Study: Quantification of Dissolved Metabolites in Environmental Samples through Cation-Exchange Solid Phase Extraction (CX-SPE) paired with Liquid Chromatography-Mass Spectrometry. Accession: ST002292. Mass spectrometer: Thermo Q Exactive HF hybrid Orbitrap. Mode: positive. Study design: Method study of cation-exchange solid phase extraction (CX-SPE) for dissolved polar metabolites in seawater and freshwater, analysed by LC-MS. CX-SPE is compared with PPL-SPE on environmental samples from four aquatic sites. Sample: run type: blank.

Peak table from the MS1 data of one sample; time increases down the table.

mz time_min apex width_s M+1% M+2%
184.170 12.41 1.5e4 50 - -
130.098 12.42 1.7e4 19 - -
240.919 12.44 3.8e4 70 - -
314.018 12.44 3.2e4 70 - -
184.920 12.44 1.9e4 53 - -
340.042 12.46 2.0e4 58 - -
107.967 12.49 1.7e4 61 - -
300.885 12.51 6.8e4 74 - -
146.926 12.51 1.8e4 58 - -
120.941 12.54 1.7e4 65 - -
536.166 12.54 1.4e4 22 - -
130.958 12.56 1.5e4 45 - -
204.913 12.56 1.5e4 36 - -
106.053 12.64 3.6e4 200 - -
505.092 12.64 2.7e4 11 - -
629.093 12.64 1.9e4 10 - -
157.134 12.64 1.8e4 169 - -
495.116 12.64 1.7e4 7 - -
139.076 12.64 1.5e4 20 - -
214.127 12.64 1.4e4 10 - -
588.233 12.66 9.2e4 10 - -
483.111 12.66 9.2e4 11 - -
461.128 12.66 9.0e4 10 - -
435.105 12.66 8.6e4 12 - -
437.101 12.66 2.9e4 12 - -
97.051 12.66 1.6e4 8 - -
610.215 12.66 1.6e4 10 - -
167.155 12.66 1.5e4 75 - -
477.104 12.67 1.7e4 10 - -
89.042 12.69 2.1e4 9 - -
375.139 12.69 1.4e4 8 - -
393.120 12.71 5.7e4 10 - -
337.154 12.71 4.3e4 11 - -
587.250 12.71 3.9e4 39 54 -
398.125 12.71 3.3e4 13 - -
374.195 12.71 2.7e4 11 - -
457.087 12.71 2.7e4 12 - -
527.159 12.71 1.8e4 26 - -
522.203 12.71 1.5e4 21 - -
466.991 12.71 1.4e4 12 - -
543.162 12.72 2.1e4 7 - -
252.048 12.72 1.5e4 22 - -
604.276 12.72 1.5e4 9 - -
521.180 12.74 3.0e4 6 - -
209.013 12.79 2.1e4 171 - -
248.961 12.79 1.4e4 11 - -
246.964 12.80 3.3e4 13 - -
204.979 12.80 3.0e4 11 - -
162.998 12.80 2.3e4 12 - -
458.052 12.80 1.6e4 10 - -
294.969 12.82 7.2e4 13 - -
378.111 12.82 5.9e4 11 - -
333.039 12.82 5.5e4 8 - -
400.093 12.82 5.1e4 11 - -
311.057 12.82 4.5e4 8 - -
334.962 12.82 2.8e4 10 - -
286.956 12.82 1.9e4 12 - -
422.075 12.82 1.7e4 11 - -
127.025 12.84 8.0e4 13 - -
355.021 12.84 4.1e4 10 - -
184.980 12.84 3.6e4 14 - -
428.083 12.84 2.2e4 10 - -
272.988 12.84 1.6e4 9 - -
238.977 12.87 7.7e4 11 - -
172.025 12.87 2.3e4 10 - -
244.972 12.87 1.7e4 9 - -
383.010 12.87 1.7e4 9 - -
278.969 12.88 2.1e4 11 - -
194.998 12.88 1.9e4 206 - -
190.057 12.88 1.6e4 9 - -
195.013 12.90 2.6e4 12 - -
214.127 12.90 1.4e4 12 - -
276.895 12.93 1.6e4 77 - -
397.398 12.98 1.9e4 61 - -
146.118 12.98 1.5e4 29 - -
402.017 13.00 3.1e4 86 - -
129.957 13.00 3.0e4 91 - -
120.941 13.00 2.0e4 94 - -
198.149 13.00 1.7e4 90 - -
86.072 13.00 1.6e4 297 - -
130.098 13.01 2.5e4 8 - -
356.881 13.01 1.7e4 62 - -
209.154 13.01 1.6e4 433 - -
419.982 13.01 1.5e4 70 - -
378.863 13.01 1.4e4 14 - -
114.103 13.05 2.6e4 12 - -
128.119 13.05 1.6e4 8 - -
78.956 13.10 4.7e4 193 - -
97.051 13.10 2.0e4 29 - -
106.066 13.10 1.9e4 19 - -
144.081 13.10 1.8e4 32 - -
374.029 13.10 1.6e4 50 - -
103.095 13.10 1.5e4 59 - -
112.062 13.11 6.4e4 18 - -
362.024 13.11 6.1e4 87 - -
96.056 13.11 5.7e4 20 - -
120.056 13.11 3.4e4 20 - -
322.868 13.11 2.2e4 88 - -
126.078 13.11 2.1e4 130 - -
120.081 13.11 2.1e4 19 - -
232.912 13.11 1.9e4 102 - -
85.052 13.11 1.7e4 15 - -
424.024 13.11 1.6e4 22 - -
134.097 13.11 1.6e4 17 - -
107.967 13.11 1.5e4 95 - -
98.097 13.11 1.5e4 23 - -
146.926 13.13 2.2e4 96 - -
148.112 13.13 1.7e4 48 - -
108.045 13.15 1.6e4 26 - -
70.041 13.15 1.5e4 19 - -
84.081 13.15 1.5e4 38 - -
296.053 13.19 7.2e4 91 - -
193.002 13.19 4.4e4 185 - -
150.092 13.19 1.7e4 192 - -
450.341 13.19 1.5e4 15 - -
227.212 13.23 3.2e4 14 - -
313.997 13.23 1.7e4 45 - -
432.238 13.23 1.6e4 153 - -
101.080 13.23 1.5e4 20 - -
250.892 13.24 4.5e4 92 - -
180.982 13.24 1.5e4 129 - -
292.877 13.26 5.3e4 86 - -
430.024 13.26 1.4e4 28 - -
252.026 13.29 4.6e4 89 - -
467.147 13.29 1.7e4 58 - -
378.863 13.29 1.6e4 41 - -
722.511 13.31 1.5e4 46 - -
230.917 13.32 4.3e4 152 - -
357.990 13.32 1.7e4 85 - -
340.042 13.34 2.1e4 87 - -
130.098 13.37 1.5e4 6 - -
317.998 13.41 1.6e4 83 - -
207.018 13.44 4.9e4 186 - -
262.901 13.45 1.7e4 50 - -
86.097 13.45 1.5e4 46 - -
290.885 13.49 2.6e4 91 - -
162.929 13.52 1.6e4 92 - -
144.113 13.54 2.2e4 50 - -
340.883 13.55 5.1e4 87 - -
186.912 13.55 3.6e4 86 - -
178.993 13.55 3.2e4 29 - -
138.969 13.55 1.5e4 148 - -
722.510 13.55 1.4e4 57 - -
184.920 13.57 2.6e4 89 - -
181.170 13.57 1.5e4 103 - -
200.975 13.58 3.4e4 24 - -
191.988 13.58 1.7e4 9 - -
398.841 13.58 1.5e4 38 - -
167.107 13.58 1.4e4 110 - -
130.958 13.60 2.0e4 87 - -
202.934 13.62 3.2e4 90 - -
133.064 13.70 1.8e4 208 - -
222.950 13.70 1.7e4 117 - -
226.905 13.75 3.8e4 86 - -
296.919 13.76 3.7e4 92 - -
318.901 13.76 3.5e4 88 - -
540.211 13.76 1.7e4 49 - -
198.965 13.80 1.7e4 11 - -
200.969 13.83 1.9e4 172 - -
139.076 13.83 1.6e4 64 - -
305.048 13.83 1.6e4 18 - -
208.934 13.85 3.4e4 164 - -
141.984 13.85 2.2e4 101 - -
422.870 13.85 2.1e4 148 - -
139.988 13.86 5.2e4 206 - -
380.875 13.86 2.4e4 84 - -
332.869 13.86 2.3e4 83 - -
402.884 13.86 2.3e4 83 - -
184.170 13.86 1.5e4 129 - -
105.045 13.88 5.4e4 50 - -
103.956 13.88 1.7e4 304 - -
96.958 13.91 1.5e4 66 - -
536.166 13.93 1.5e4 48 - -
210.930 13.98 1.7e4 78 - -
268.947 13.99 2.5e4 13 - -
246.965 14.01 3.1e4 12 - -
213.095 14.01 2.1e4 10 - -
294.874 14.01 1.7e4 76 - -
220.926 14.06 1.7e4 76 - -
164.971 14.08 1.9e4 173 - -
220.887 14.08 1.5e4 24 - -
92.071 14.09 3.8e4 305 - -
158.986 14.14 2.2e4 125 - -
376.009 14.17 1.9e4 53 - -
142.948 14.19 2.2e4 75 - -
186.953 14.19 2.0e4 179 - -
145.097 14.19 1.7e4 30 - -
214.984 14.21 3.0e4 164 - -
380.901 14.21 1.7e4 82 - -
304.900 14.21 1.6e4 73 - -
310.878 14.23 2.7e4 26 - -
134.071 14.23 1.5e4 35 - -
164.930 14.24 3.6e4 74 - -
202.922 14.24 2.6e4 89 - -
322.911 14.24 2.5e4 93 - -
222.879 14.24 2.0e4 41 - -
216.970 14.24 1.5e4 21 - -
229.200 14.24 1.4e4 9 - -
446.847 14.24 1.4e4 20 - -
254.980 14.26 2.2e4 43 - -
